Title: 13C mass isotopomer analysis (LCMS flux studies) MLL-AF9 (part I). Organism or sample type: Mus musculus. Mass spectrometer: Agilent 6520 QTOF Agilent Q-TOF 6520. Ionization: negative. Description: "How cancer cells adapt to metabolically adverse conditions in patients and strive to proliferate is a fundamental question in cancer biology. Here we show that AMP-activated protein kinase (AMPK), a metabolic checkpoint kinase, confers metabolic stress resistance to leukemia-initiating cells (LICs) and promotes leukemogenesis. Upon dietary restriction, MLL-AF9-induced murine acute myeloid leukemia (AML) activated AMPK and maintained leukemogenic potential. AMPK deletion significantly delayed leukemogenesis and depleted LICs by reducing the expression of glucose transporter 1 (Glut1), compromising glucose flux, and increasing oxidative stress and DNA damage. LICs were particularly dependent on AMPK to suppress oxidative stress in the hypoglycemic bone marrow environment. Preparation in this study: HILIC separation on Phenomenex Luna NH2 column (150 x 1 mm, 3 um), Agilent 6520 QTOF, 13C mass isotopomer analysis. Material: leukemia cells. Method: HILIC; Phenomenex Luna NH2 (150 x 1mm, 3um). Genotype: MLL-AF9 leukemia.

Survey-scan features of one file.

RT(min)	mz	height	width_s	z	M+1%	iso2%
6.19	799.543	1.8e3	51	-	-	-
6.19	131.056	1.6e3	14	-	-	-
6.21	193.060	1.4e3	36	-	-	-
6.23	718.532	1.5e3	29	-	-	-
6.26	825.481	2.1e3	31	-	-	-
6.26	388.826	1.8e3	111	-	-	-
6.29	255.232	5.8e3	336	-	-	-
6.29	866.589	1.8e3	51	1	65	-
6.34	242.175	2.7e3	25	-	-	-
6.36	845.557	2.8e3	69	-	-	-
6.36	389.303	1.7e3	33	-	-	-
6.38	369.236	2.1e3	43	-	-	-
6.38	269.077	1.6e3	41	-	-	-
6.39	172.096	1.9e3	19	-	-	-
6.41	407.158	2.4e3	21	-	-	-
6.41	241.119	1.3e3	23	-	-	-
6.43	305.047	4.0e3	45	-	-	-
6.43	286.097	1.4e3	9	-	-	-
6.43	848.652	1.3e3	4	-	-	-
6.43	152.018	1.3e3	15	-	-	-
6.44	345.104	2.1e3	6	-	-	-
6.44	588.475	1.4e3	64	-	-	-
6.46	327.030	2.2e3	71	-	-	-
6.48	193.064	1.9e3	20	-	-	-
6.48	503.093	1.4e3	26	-	-	-
6.49	390.825	1.7e3	82	-	-	-
6.49	480.174	1.3e3	61	-	-	-
6.49	211.078	1.3e3	32	-	-	-
6.51	171.137	2.4e3	108	-	-	-
6.53	743.537	4.2e3	51	-	-	-
6.53	359.116	3.3e3	92	1	37	23
6.53	424.789	1.7e3	116	-	-	-
6.53	467.165	1.4e3	13	-	-	-
6.56	131.054	2.2e3	41	-	-	-
6.56	223.027	1.6e3	36	-	-	-
6.56	422.792	1.4e3	110	-	-	-
6.56	797.537	1.3e3	10	-	-	-
6.58	600.233	2.7e3	95	1	53	15
6.59	202.107	1.3e3	30	-	-	-
6.61	323.076	1.3e3	39	-	-	-
6.64	852.500	3.1e3	43	1	38	-
6.64	479.172	2.6e3	86	-	-	-
6.64	389.306	1.8e3	78	-	-	-
6.66	826.525	2.3e3	16	-	-	-
6.66	824.488	1.9e3	17	-	-	-
6.66	293.172	1.2e3	7	-	-	-
6.68	176.041	1.9e3	73	-	-	-
6.69	407.156	2.5e3	44	-	-	-
6.71	599.231	5.0e3	103	-	-	-
6.71	172.097	3.3e3	17	-	-	-
6.71	146.080	2.1e3	49	-	-	-
6.71	289.059	1.8e3	50	-	-	-
6.73	850.495	3.5e3	53	-	-	-
6.74	249.033	3.2e3	10	-	-	-
6.74	235.180	3.0e3	75	-	-	-
6.76	158.081	1.7e3	34	-	-	-
6.76	827.542	1.3e3	9	-	-	-
6.78	751.545	1.3e3	41	-	-	-
6.79	345.104	2.1e3	16	-	-	-
6.79	851.507	2.0e3	29	-	-	-
6.79	286.100	1.6e3	26	-	-	-
6.79	467.169	1.5e3	28	-	-	-
6.81	845.570	2.9e3	22	-	-	-
6.81	143.107	2.8e3	87	-	-	-
6.84	826.545	2.1e3	7	-	-	-
6.86	164.021	1.9e3	9	-	-	-
6.86	763.568	1.8e3	12	-	-	-
6.86	177.028	1.4e3	9	-	-	-
6.88	466.170	3.2e3	72	-	-	-
6.88	670.606	2.2e3	149	-	-	-
6.88	391.287	1.9e3	169	-	-	-
6.89	227.200	1.5e3	35	-	-	-
6.91	726.525	1.4e3	21	-	-	-
6.91	392.825	1.4e3	97	-	-	-
6.93	177.024	2.3e3	14	-	-	-
6.93	803.540	1.8e3	14	-	-	-
6.96	221.091	1.7e3	23	-	-	-
6.96	692.651	1.5e3	87	-	-	-
6.96	800.546	1.2e3	43	-	-	-
6.98	872.557	1.3e3	46	-	-	-
6.99	327.029	2.3e3	6	-	-	-
6.99	822.554	1.8e3	56	-	-	-
7.01	305.049	1.8e3	8	-	-	-
7.01	345.100	1.8e3	6	-	-	-
7.03	241.118	4.4e3	19	-	-	-
7.03	467.162	1.4e3	9	-	-	-
7.04	395.092	1.6e3	88	-	-	-
7.06	855.554	3.9e3	43	-	-	-
7.06	243.083	2.0e3	48	-	-	-
7.06	289.057	2.0e3	51	-	-	-
7.06	168.036	1.5e3	15	-	-	-
7.08	826.559	1.9e3	12	-	-	-
7.14	761.548	1.8e3	41	-	-	-
7.14	884.568	1.5e3	42	-	-	-
7.16	196.028	2.2e3	25	-	-	-
7.16	701.519	1.5e3	9	-	-	-
7.16	884.574	1.3e3	8	-	-	-
7.16	707.526	1.2e3	86	-	-	-
7.18	445.130	2.0e3	111	-	-	-
7.18	666.602	1.9e3	111	-	-	-
